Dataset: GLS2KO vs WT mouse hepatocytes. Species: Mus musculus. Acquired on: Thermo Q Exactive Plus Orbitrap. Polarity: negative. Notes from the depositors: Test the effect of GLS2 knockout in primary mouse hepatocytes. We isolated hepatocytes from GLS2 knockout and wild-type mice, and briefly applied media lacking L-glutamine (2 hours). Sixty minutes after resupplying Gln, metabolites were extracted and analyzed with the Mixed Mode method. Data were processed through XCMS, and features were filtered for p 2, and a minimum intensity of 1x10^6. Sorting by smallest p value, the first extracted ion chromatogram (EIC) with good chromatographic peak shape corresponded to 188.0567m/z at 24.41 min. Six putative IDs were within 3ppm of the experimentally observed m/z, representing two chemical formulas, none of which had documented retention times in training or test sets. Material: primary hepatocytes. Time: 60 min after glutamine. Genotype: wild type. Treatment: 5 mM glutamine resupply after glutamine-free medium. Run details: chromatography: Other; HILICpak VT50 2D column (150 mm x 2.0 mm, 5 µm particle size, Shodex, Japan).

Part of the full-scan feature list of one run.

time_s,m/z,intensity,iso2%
3097,126.9525,6.1e4,-
3098,126.9259,1.1e5,-
3098,68.9959,4.3e4,-
3098,126.8852,1.4e5,-
3098,126.5568,7.1e4,-
3098,371.2006,4.9e4,-
3099,100.9611,4.1e4,-
3101,127.6021,6.6e4,-
3102,126.9250,1.4e5,-
3105,126.8594,4.8e4,-
3105,96.9604,7.4e4,-
3106,126.8856,1.2e5,-
3106,126.8584,7.7e4,-
3106,99.0498,7.6e4,-
3106,78.9191,7.4e4,-
3107,127.0152,5.3e4,-
3110,126.8855,1.1e5,-
3110,505.9898,5.4e4,-
3111,126.9518,8.4e4,-
3113,127.6019,5.5e4,-
3114,362.7156,1.9e5,-
3114,128.0355,1.3e5,-
3114,78.9191,8.4e4,-
3114,126.9522,8.0e4,-
3114,127.6025,7.7e4,-
3114,126.2141,7.6e4,-
3115,127.0519,2.1e5,-
3117,72.9933,8.8e4,-
3117,126.8589,7.9e4,-
3119,102.0563,2.9e5,-
3119,318.7384,9.5e4,-
3119,100.9611,4.3e4,-
3121,80.9170,1.1e5,-
3123,78.9191,8.4e4,-
3124,126.8586,7.6e4,-
3124,158.9122,5.3e4,-
3125,123.9025,5.6e4,-
3125,126.9249,9.9e4,-
3125,96.9604,9.3e4,-
3127,126.8858,1.1e5,-
3127,160.9118,4.7e4,-
3128,316.7401,2.1e5,-
3128,100.9611,4.2e4,-
3129,218.9658,7.4e4,-
3130,126.8850,1.2e5,-
3131,126.7600,2.6e5,-
3131,126.9251,1.2e5,-
3132,102.0563,2.7e5,-
3132,83.0253,2.4e5,-
3132,72.9933,1.5e5,-
3132,101.0246,1.5e5,-
3132,68.9959,5.0e4,-
3132,74.9424,4.3e4,-
3133,126.9254,1.0e5,-
3133,126.9525,5.7e4,-
3136,126.8587,7.7e4,-
3137,126.9257,1.3e5,-
3137,98.8487,9.6e4,-
3137,99.0499,9.3e4,-
3137,74.9425,5.1e4,-
3137,75.0755,5.1e4,-
3137,127.6018,5.1e4,-
3137,126.2144,5.0e4,-
3138,127.0522,2.0e5,-
3138,126.8855,1.0e5,-
3138,126.9248,1.0e5,-
3140,127.0523,1.7e5,-
3140,126.8861,7.6e4,-
3141,69.0096,8.3e4,-
3142,74.9425,6.7e4,-
3142,227.8311,4.2e4,-
3144,126.9519,8.0e4,-
3145,126.7592,2.9e5,-
3145,259.0052,2.1e5,-
3145,99.0498,8.1e4,-
3145,100.9534,8.0e4,-
3145,75.0752,7.4e4,-
3145,74.9423,7.1e4,-
3145,126.2135,5.7e4,-
3145,328.9417,4.7e4,-
3146,76.0123,1.5e5,-
3146,240.9947,1.5e5,-
3146,134.8949,4.8e4,-
3147,72.9933,1.5e5,-
3147,100.9611,4.4e4,-
3150,102.0563,2.6e5,-
3151,127.6020,6.0e4,-
3152,190.8852,7.1e4,-
3154,102.0563,2.4e5,-
3155,126.9249,9.1e4,-
3156,415.9605,1.0e5,-
3156,340.9030,8.7e4,-
3156,126.8845,6.6e4,-
3157,126.8850,1.2e5,-
3157,126.9520,8.0e4,-
3157,126.9271,4.3e4,-
3159,127.0516,1.3e5,-
3159,69.0096,7.9e4,-
3159,126.5567,7.3e4,-
3159,127.2547,5.0e4,-
